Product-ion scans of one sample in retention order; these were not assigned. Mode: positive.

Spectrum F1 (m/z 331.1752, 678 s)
STRONG: 201.089,211.112,213.091,227.107,239.105,240.109 | WEAK: 209.094,225.094,226.100,295.163

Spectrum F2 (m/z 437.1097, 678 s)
STRONG: 107.049,153.017,243.070,289.068 | WEAK: 108.055,149.021,215.072,244.068,271.056

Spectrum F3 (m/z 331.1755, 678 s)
STRONG: 201.088,209.096,211.112,213.091,225.090,227.106,239.105,240.108 | WEAK: 226.098,257.116

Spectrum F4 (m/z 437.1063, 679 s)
STRONG: 107.049,153.017,243.065,271.058 | WEAK: 108.050,121.064,215.068,244.068,272.064,289.073

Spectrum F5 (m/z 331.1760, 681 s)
STRONG: 201.091,209.096,211.108,213.092,225.092,227.106,239.106,240.109,295.168 | WEAK: 83.085

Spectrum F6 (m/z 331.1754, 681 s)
STRONG: 201.089,209.094,211.109,213.091,226.099,227.105,229.121,239.107,240.108,253.124

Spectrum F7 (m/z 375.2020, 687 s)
STRONG: 159.080,171.079,172.085,173.095,185.095,197.094,199.111,213.124,225.127,239.141

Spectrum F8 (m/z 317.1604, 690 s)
STRONG: 81.069,85.063,159.080,171.080,173.098,197.095,201.088,213.128,239.143,243.138

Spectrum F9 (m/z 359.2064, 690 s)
STRONG: 109.099,159.080,171.079,173.096,185.098,213.126,225.127,243.137,281.190,341.137

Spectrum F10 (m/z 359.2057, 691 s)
STRONG: 109.102,147.080,159.079,173.097,185.095,207.115,225.127,241.154,243.135,281.189

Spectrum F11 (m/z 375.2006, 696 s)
STRONG: 159.080,171.079,172.087,173.098,185.096,199.112,211.110,213.128,225.126,239.143

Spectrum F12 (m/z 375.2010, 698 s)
STRONG: 159.079,171.077,172.088,173.096,185.097,197.091,199.109,213.132,225.129,239.144

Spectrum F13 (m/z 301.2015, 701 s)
STRONG: 109.100,159.079,171.079,173.095,185.095,199.112,213.129,227.144,228.138,241.164

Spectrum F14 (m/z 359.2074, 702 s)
STRONG: 69.068,159.083,171.077,173.095,185.093,213.128,225.125,226.132,239.139,281.200

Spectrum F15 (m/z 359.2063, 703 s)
STRONG: 69.069,159.081,173.099,185.094,199.110,213.120,225.127 | WEAK: 211.112,226.128,281.195

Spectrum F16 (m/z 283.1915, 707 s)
STRONG: 153.017,209.132,242.057,270.052 | WEAK: 143.085,169.102,181.100,183.112,195.117,271.054

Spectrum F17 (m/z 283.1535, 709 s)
STRONG: 181.101,195.117,201.090,209.094,209.129,223.112,227.104,242.059,265.160,270.050

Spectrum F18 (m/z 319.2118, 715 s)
STRONG: 69.069,83.083,159.079,161.096,173.095,175.110,185.100,199.112,213.124,227.144

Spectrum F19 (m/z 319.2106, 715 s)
STRONG: 69.069,159.082,161.096,171.083,173.097,175.110,185.094,199.110,201.126,213.126

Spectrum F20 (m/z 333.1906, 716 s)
STRONG: 159.080,171.086,185.095,186.098,187.069,201.087,211.110,212.123,223.110,229.120

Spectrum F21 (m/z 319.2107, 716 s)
STRONG: 159.079,161.096,171.080,173.096,175.111,185.095,199.111,201.127,213.125,227.139

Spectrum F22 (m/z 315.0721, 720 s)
STRONG: 300.063,301.071 | WEAK: 159.076,168.003,173.099

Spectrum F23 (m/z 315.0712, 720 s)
STRONG: 300.063,301.066 | WEAK: 168.005

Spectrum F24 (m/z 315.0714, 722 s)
STRONG: 300.062 | WEAK: 168.004,301.066

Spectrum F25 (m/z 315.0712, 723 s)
STRONG: 300.062,301.066

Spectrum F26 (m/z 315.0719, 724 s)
STRONG: 300.062 | WEAK: 168.004,301.065

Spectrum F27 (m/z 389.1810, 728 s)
STRONG: 109.102,121.101,207.060,229.085,255.105,273.116,285.149,311.164,329.174,330.188

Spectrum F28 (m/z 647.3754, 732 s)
STRONG: 205.086,273.147,297.184,315.195,316.200 | WEAK: 109.103,187.077,259.129,298.196,345.208

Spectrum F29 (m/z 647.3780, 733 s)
STRONG: 205.086,297.182,315.193,316.200 | WEAK: 123.118,149.060,219.098,259.131,273.145,331.189

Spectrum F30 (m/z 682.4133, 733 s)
STRONG: 205.086,241.121,297.184,315.194,316.198,333.206 | WEAK: 259.133,271.169,285.184,298.188

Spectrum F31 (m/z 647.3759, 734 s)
STRONG: 205.085,297.183,315.195,316.199 | WEAK: 109.101,123.116,259.132,273.150,331.184,345.204

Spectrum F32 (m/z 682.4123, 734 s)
STRONG: 297.185,315.194,316.198,333.204 | WEAK: 205.085,241.122,271.169,285.185,298.186,334.210

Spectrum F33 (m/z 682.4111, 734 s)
STRONG: 241.121,297.184,315.194,316.198,333.206 | WEAK: 205.083,259.134,285.181,298.186,334.211

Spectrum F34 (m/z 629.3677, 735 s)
STRONG: 315.195,316.199 | WEAK: 203.071,205.085,259.134,297.182

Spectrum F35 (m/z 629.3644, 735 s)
STRONG: 315.194,316.198 | WEAK: 205.086,259.130,273.148,297.186

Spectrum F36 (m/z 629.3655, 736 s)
STRONG: 315.194,316.198 | WEAK: 205.086,259.133,297.184

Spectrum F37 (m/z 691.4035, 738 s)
STRONG: 315.194,316.196 | WEAK: 109.102,123.116,205.085,213.100,219.106,259.130,297.186,299.199

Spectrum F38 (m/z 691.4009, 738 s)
STRONG: 297.187,315.193,316.196 | WEAK: 109.102,205.089,259.135,273.157,281.179,299.199,300.197

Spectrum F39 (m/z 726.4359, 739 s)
STRONG: 281.189,297.191,299.201,300.210,315.195,317.211,333.212,359.225,360.225,377.221

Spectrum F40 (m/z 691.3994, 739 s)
STRONG: 205.083,315.194,316.196 | WEAK: 109.102,273.151,281.194,297.184,299.205

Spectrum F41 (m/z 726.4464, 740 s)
STRONG: 173.094,281.188,297.186,299.200,300.199,315.199,317.208,333.211,359.223,360.223

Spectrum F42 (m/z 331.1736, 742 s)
STRONG: 69.069,109.101,163.073,187.075,201.089,215.107,223.110,229.123,241.121,297.185

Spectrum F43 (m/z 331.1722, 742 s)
STRONG: 69.069,109.102,157.063,187.077,201.091,215.104,223.110,241.122,297.187,315.192

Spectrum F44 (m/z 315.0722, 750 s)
STRONG: 300.062,301.066 | WEAK: 285.040

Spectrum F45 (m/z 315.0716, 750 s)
STRONG: 300.062,301.066

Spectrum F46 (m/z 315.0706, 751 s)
STRONG: 300.062,301.066 | WEAK: 285.040

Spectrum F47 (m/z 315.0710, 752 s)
STRONG: 300.062,301.065 | WEAK: 285.039

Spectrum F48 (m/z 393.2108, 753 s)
STRONG: 111.116,123.117,137.059,149.059,161.060,177.092,297.184 | WEAK: 69.070,95.089,139.108

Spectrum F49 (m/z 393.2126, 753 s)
STRONG: 69.068,111.115,123.115,137.058,161.059 | WEAK: 121.100,139.112,149.130,175.071,179.071

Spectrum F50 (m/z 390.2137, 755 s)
STRONG: 69.069,137.058,161.059,239.107,257.117,258.122,295.170,313.182,317.146,331.183

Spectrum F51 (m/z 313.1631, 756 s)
STRONG: 215.103,300.062 | WEAK: 69.032,83.090,149.058,201.091,211.112,225.146,239.104,241.124

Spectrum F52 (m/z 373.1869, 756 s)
STRONG: 161.060,211.111,215.105,229.119,239.107,240.113,257.116,271.164,295.166,313.181

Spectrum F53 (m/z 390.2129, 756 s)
STRONG: 137.061,161.062,239.112,240.110,257.115,258.120,271.171,295.169,313.180,314.181

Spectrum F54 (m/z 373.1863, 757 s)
STRONG: 211.113,229.119,239.106,240.117,257.116,258.123,271.170,275.130,295.168,313.179

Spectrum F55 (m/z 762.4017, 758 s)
STRONG: 373.199,374.197,390.228 | WEAK: 295.171,313.176,391.233

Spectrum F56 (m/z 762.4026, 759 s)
STRONG: 373.202,374.203,390.228,391.228 | WEAK: 295.168,299.770,313.177

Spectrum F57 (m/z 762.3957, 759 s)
STRONG: 373.201,374.205,390.227 | WEAK: 265.204,313.176,391.168,391.233

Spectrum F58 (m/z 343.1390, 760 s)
STRONG: 69.070,95.085,199.076,201.070,213.090,215.069,241.089,251.143,297.149,325.140

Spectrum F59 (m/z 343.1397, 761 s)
STRONG: 95.085,195.081,199.075,201.053,213.086,215.069,241.084,251.142,297.148,325.145

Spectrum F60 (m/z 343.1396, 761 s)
STRONG: 95.086,199.075,213.088,215.070,241.088,243.066,251.143,279.136,297.147,325.142

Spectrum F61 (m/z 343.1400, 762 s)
STRONG: 95.085,199.078,213.092,215.071,241.086,243.062,251.141,279.141,297.147,325.144

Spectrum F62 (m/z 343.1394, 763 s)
STRONG: 95.086,201.055,213.091,215.071,227.070,241.085,251.143,279.137,297.149,325.143

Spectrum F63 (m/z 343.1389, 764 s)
STRONG: 69.070,95.086,199.073,213.088,215.070,241.085,243.061,251.144,297.150,325.146

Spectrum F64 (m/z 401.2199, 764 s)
STRONG: 225.126,226.129,281.192 | WEAK: 83.087,159.079,199.111,207.115,213.130,239.149,282.195

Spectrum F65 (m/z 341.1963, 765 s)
STRONG: 95.085,213.090,215.068,225.129,241.085,251.143,279.137,281.191,297.154,325.148

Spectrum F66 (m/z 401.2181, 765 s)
STRONG: 225.128,281.191 | WEAK: 197.090,197.133,207.120,210.102,213.134,226.128,239.143,282.192

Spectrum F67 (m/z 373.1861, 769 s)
STRONG: 201.089,211.108,215.107,227.104,239.107,240.112,257.117,271.132,295.168,313.179

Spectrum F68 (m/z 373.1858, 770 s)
STRONG: 211.111,215.106,227.105,229.119,239.106,240.109,257.116,271.134,295.169,313.179

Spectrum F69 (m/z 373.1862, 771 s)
STRONG: 211.110,215.105,227.106,229.118,239.106,240.109,257.115,271.132,295.168,313.179

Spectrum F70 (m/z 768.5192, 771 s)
STRONG: 376.256,377.263,393.285,394.288 | WEAK: 378.279

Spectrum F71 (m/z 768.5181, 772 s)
STRONG: 376.259,377.266,393.286 | WEAK: 377.324,394.284

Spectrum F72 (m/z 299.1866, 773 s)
STRONG: 83.087,159.083,171.080,185.096,197.097,199.112,207.115,211.106,212.120,225.126

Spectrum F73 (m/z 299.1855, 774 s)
STRONG: 69.069,83.086,159.082,185.097,197.097,199.112,207.117,212.117,213.125,225.128

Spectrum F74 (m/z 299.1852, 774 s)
STRONG: 83.086,159.080,185.095,197.096,199.110,207.115,211.110,212.117,213.128,225.127

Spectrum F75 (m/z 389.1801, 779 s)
STRONG: 109.101,177.055,203.071,239.107,285.147,329.178 | WEAK: 67.054,240.107,287.157,311.166

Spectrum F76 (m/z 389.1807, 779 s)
STRONG: 109.101,177.055,203.069,239.107,285.147 | WEAK: 67.055,121.101,221.082,311.162,329.174

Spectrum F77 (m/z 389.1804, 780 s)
STRONG: 109.101,121.101,177.056,203.072,239.107,285.148,311.164,329.174 | WEAK: 110.105,221.081

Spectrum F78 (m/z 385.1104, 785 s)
STRONG: 69.069,97.064 | WEAK: 98.065,243.062,264.103,271.055,280.145,281.166,289.154,307.127

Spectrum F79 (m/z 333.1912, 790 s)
STRONG: 175.078,227.105,245.117,287.198,297.182,315.195,316.195 | WEAK: 69.069,241.124,269.191

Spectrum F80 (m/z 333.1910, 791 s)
STRONG: 245.117,297.187,315.195,316.198 | WEAK: 109.101,189.090,227.107,269.183,287.202,298.186

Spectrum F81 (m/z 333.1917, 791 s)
STRONG: 245.117,297.186,315.194,316.198 | WEAK: 175.073,189.092,201.091,227.108,287.200,298.190

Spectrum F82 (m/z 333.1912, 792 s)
STRONG: 245.117,297.185,315.195,316.197 | WEAK: 175.074,209.095,215.104,227.110,269.186,287.200

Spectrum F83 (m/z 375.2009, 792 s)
STRONG: 67.053,83.050,95.049,95.086,133.099,191.145,201.128,215.106,297.183,315.195

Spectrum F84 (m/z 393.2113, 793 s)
STRONG: 95.049,119.086,133.101,175.142,191.141,201.128,219.136,297.173,376.261,377.260

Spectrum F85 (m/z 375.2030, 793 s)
STRONG: 67.054,83.048,95.048,133.101,187.112,191.142,201.127,215.108,297.184,315.193

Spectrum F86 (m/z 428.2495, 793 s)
STRONG: 95.048,113.096,133.100,175.151,191.144,201.128,219.135,297.172,315.191,375.217

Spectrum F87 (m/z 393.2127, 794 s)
STRONG: 95.048,119.086,133.101,175.146,191.144,201.127,219.139,255.162,297.170,376.257

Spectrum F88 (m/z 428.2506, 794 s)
STRONG: 95.049,113.095,175.149,191.143,201.125,219.139,237.148,297.171,315.195,375.217

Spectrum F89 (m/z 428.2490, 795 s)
STRONG: 95.049,113.096,175.148,191.143,201.129,219.139,237.151,297.173,315.194,375.217

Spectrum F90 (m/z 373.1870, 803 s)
STRONG: 187.109,201.089,215.105,227.109,239.103,241.123,297.184 | WEAK: 216.107,295.168,315.187

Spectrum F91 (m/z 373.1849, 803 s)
STRONG: 187.110,201.095,215.107,227.108,239.105,241.123,257.122,297.181,313.181,315.192

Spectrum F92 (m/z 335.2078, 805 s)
STRONG: 69.071,157.064,163.074,171.082,175.075,187.077,189.089,217.119,243.138,273.184

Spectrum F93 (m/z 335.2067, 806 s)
STRONG: 69.069,157.063,163.074,171.079,175.074,177.090,187.079,189.091,243.139,273.183

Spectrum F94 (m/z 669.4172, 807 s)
STRONG: 175.075,243.137,273.185,299.201,300.202,317.210,318.212 | WEAK: 187.075,189.089,335.218

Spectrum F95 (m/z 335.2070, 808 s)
STRONG: 157.063,163.074,171.079,175.075,177.090,187.075,189.090,217.122,243.134,273.184

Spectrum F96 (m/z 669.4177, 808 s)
STRONG: 175.075,273.185,299.200,300.203,317.209,318.213 | WEAK: 187.076,189.090,207.101,243.137

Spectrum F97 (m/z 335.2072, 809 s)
STRONG: 69.069,157.064,163.075,175.075,187.076,189.091,217.121,243.136,273.185,299.202

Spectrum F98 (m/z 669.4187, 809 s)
STRONG: 273.184,299.200,300.202,317.210,318.213 | WEAK: 175.075,189.089,205.088,243.139,274.188

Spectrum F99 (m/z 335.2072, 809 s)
STRONG: 69.069,157.066,163.072,171.081,175.075,187.076,189.090,217.122,243.136,273.185

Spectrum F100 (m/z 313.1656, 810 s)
STRONG: 69.034,125.094,161.059,171.085,172.085,185.095,187.111,201.086 | WEAK: 227.107,241.118

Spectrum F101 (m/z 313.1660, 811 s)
STRONG: 69.033,125.097,143.084,171.079,185.096,201.088,227.108,241.120 | WEAK: 161.061,183.112

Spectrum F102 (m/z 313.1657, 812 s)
STRONG: 69.033,125.097,143.086,171.080,185.093,187.109,189.088,201.087,227.105 | WEAK: 187.073

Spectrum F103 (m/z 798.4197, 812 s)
STRONG: 313.182,314.184,331.194,391.208 | WEAK: 315.193,373.186,392.217

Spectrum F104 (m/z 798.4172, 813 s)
STRONG: 313.179,314.184,391.209 | WEAK: 125.095,331.189,373.202

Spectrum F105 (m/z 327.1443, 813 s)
STRONG: 95.086,179.087,183.079,199.072,235.149,263.141,268.073,296.067,309.148,314.077

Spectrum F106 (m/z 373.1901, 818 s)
STRONG: 109.104,187.110,201.091,215.105,227.107,257.155,265.160,283.170,295.174,297.185

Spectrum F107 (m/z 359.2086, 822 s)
STRONG: 109.101,159.079,171.077,173.096,174.098,197.097,211.118,225.125,269.193 | WEAK: 185.103

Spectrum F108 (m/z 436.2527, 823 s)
STRONG: 109.101,159.082,171.080,173.095,175.110,281.189,299.201 | WEAK: 174.095,241.152,300.202

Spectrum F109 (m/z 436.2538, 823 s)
STRONG: 109.101,159.080,171.078,173.096,269.191,281.188,299.200 | WEAK: 161.099,211.111,282.196

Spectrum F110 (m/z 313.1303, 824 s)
STRONG: 69.069,83.012,95.086,173.060,183.082,201.090,217.049,227.105,243.067,257.080

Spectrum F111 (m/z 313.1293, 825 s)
STRONG: 69.071,95.086,159.044,173.059,201.093,213.053,217.050,231.066,243.063,257.080

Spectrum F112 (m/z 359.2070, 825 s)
STRONG: 69.068,159.077,171.080,173.096,185.094,197.095,211.111,225.125,269.192,281.189

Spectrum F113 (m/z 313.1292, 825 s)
STRONG: 69.068,95.085,173.060,201.090,213.055,217.048,231.064,239.073,243.063,257.082

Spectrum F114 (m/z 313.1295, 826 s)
STRONG: 69.070,83.012,95.084,173.061,201.087,213.054,217.049,231.066,243.064,257.081

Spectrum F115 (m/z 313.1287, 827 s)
STRONG: 69.070,95.086,173.060,201.091,213.056,217.050,231.065,239.072,243.065,257.082

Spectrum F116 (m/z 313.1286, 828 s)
STRONG: 69.069,95.086,173.059,201.090,213.055,217.049,231.066,239.073,243.063,257.081

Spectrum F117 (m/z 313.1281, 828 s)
STRONG: 69.070,83.011,95.084,173.059,201.091,213.057,217.048,231.065,243.070,257.080

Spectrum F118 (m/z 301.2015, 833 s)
STRONG: 69.069,147.081,159.079,161.095,171.080,173.097,185.095,199.113,201.128,227.142

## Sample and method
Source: Eremophila spuria
Acquired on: micrOTOF-Q II
Setting: eremean
Material: leaf extract
Phylogenetic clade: h12
Project: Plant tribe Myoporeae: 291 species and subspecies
